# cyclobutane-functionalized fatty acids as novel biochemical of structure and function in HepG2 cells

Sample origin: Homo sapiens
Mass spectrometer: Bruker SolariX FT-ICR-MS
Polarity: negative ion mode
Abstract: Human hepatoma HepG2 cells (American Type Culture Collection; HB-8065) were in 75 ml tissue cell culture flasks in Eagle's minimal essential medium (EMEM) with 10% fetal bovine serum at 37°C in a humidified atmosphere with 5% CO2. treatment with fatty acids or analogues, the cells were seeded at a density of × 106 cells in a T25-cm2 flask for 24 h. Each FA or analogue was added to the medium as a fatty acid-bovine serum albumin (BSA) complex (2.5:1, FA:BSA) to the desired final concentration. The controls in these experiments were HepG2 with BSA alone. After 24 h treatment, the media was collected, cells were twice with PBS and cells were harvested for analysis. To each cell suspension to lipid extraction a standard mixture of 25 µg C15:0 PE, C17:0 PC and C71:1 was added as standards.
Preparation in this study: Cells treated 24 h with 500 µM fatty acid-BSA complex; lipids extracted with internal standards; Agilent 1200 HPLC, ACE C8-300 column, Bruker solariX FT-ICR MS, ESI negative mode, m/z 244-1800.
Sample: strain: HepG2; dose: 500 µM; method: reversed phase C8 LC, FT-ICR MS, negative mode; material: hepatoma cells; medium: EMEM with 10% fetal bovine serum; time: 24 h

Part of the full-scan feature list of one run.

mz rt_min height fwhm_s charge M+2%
459.197 30.42 7.4e4 9 - -
257.201 30.47 5.4e4 12 - -
1041.754 30.54 1.0e5 7 - -
258.858 30.59 5.4e4 5 - -
770.532 30.62 1.3e5 14 - -
832.577 30.65 1.2e5 22 - -
742.523 30.65 1.0e5 9 - -
1025.788 30.71 1.3e5 22 - -
829.558 30.71 9.3e4 12 - -
718.524 30.77 1.2e5 9 - -
671.068 30.87 1.2e5 23 - -
808.566 30.89 1.3e5 25 - -
650.648 30.89 8.6e4 4 - -
751.515 30.93 1.2e5 34 - -
808.565 31.04 1.1e5 10 - -
855.571 31.04 9.2e4 13 - -
776.508 31.14 1.1e5 25 - -
258.858 31.14 6.7e4 25 - -
459.196 31.17 7.8e4 14 - -
768.537 31.20 1.0e5 13 - -
671.068 31.22 1.1e5 10 - -
827.084 31.23 1.3e5 81 - -
864.528 31.28 8.9e4 9 - -
829.558 31.29 1.1e5 23 - -
883.603 31.29 1.0e5 12 - -
1024.786 31.32 1.4e5 12 - -
808.565 31.32 7.8e4 8 - -
766.522 31.37 1.1e5 13 - -
858.589 31.37 1.0e5 11 - -
258.858 31.39 7.5e4 13 - -
855.572 31.42 1.1e5 7 - -
776.545 31.45 8.7e4 12 - -
808.564 31.45 7.1e4 8 - -
459.196 31.47 8.6e4 13 - -
857.651 31.48 1.1e5 9 - -
1024.784 31.50 8.9e4 5 - -
671.068 31.51 1.2e5 57 - -
1008.801 31.54 9.1e4 4 - -
772.569 31.54 8.1e4 4 - -
742.524 31.54 7.9e4 6 - -
276.875 31.57 5.4e4 13 - -
855.571 31.60 9.0e4 7 - -
858.589 31.68 1.0e5 22 - -
768.537 31.72 1.3e5 37 - -
883.601 31.74 9.1e4 14 - -
806.571 31.81 9.9e4 5 - -
827.082 31.84 8.9e4 5 - -
776.508 31.86 9.6e4 6 - -
1007.796 31.86 8.3e4 6 - -
740.507 31.87 7.7e4 10 - -
751.515 31.89 1.3e5 63 - -
829.558 31.95 1.1e5 32 - -
740.508 32.02 7.8e4 6 - -
776.508 32.04 9.2e4 4 - -
258.858 32.04 7.2e4 68 - -
766.521 32.11 1.1e5 22 - -
768.537 32.11 9.6e4 9 - -
795.554 32.14 9.9e4 22 - -
855.573 32.17 1.1e5 14 - -
858.588 32.20 1.1e5 9 - -
830.549 32.22 1.0e5 12 - -
776.545 32.26 1.0e5 8 - -
883.603 32.28 9.9e4 5 - -
830.550 32.35 1.1e5 14 - -
806.573 32.37 8.8e4 13 - -
804.545 32.52 8.8e4 22 - -
459.196 32.58 1.0e5 6 - -
815.544 32.68 9.5e4 11 - -
750.568 32.73 1.0e5 22 - -
981.100 32.73 9.8e4 5 - -
855.572 32.74 8.2e4 14 - -
751.515 32.77 1.3e5 22 - -
830.550 32.77 1.0e5 9 - -
807.576 32.77 7.4e4 14 - -
742.523 32.79 8.1e4 8 - -
795.555 32.79 8.0e4 4 - -
827.084 32.82 1.1e5 18 - -
776.508 32.82 9.9e4 7 - -
852.554 32.86 8.3e4 5 - -
671.068 32.92 1.3e5 49 - -
258.858 32.92 6.5e4 19 - -
742.523 32.94 1.0e5 17 - -
847.560 32.97 1.3e5 13 - -
766.522 33.01 1.1e5 11 - -
857.651 33.04 1.0e5 16 - -
750.568 33.15 8.9e4 9 - -
776.508 33.25 1.0e5 39 - -
815.545 33.25 6.4e4 9 - -
459.197 33.28 8.5e4 11 - -
804.545 33.28 7.3e4 9 - -
858.589 33.33 1.1e5 5 - -
258.858 33.40 6.8e4 74 - -
806.571 33.42 1.2e5 33 - -
768.537 33.45 1.1e5 29 - -
858.590 33.54 1.3e5 15 - -
847.559 33.55 1.2e5 22 - -
742.523 33.55 1.0e5 4 - -
795.554 33.57 7.6e4 6 - -
855.571 33.64 8.9e4 8 - -
276.875 33.64 5.6e4 8 - -
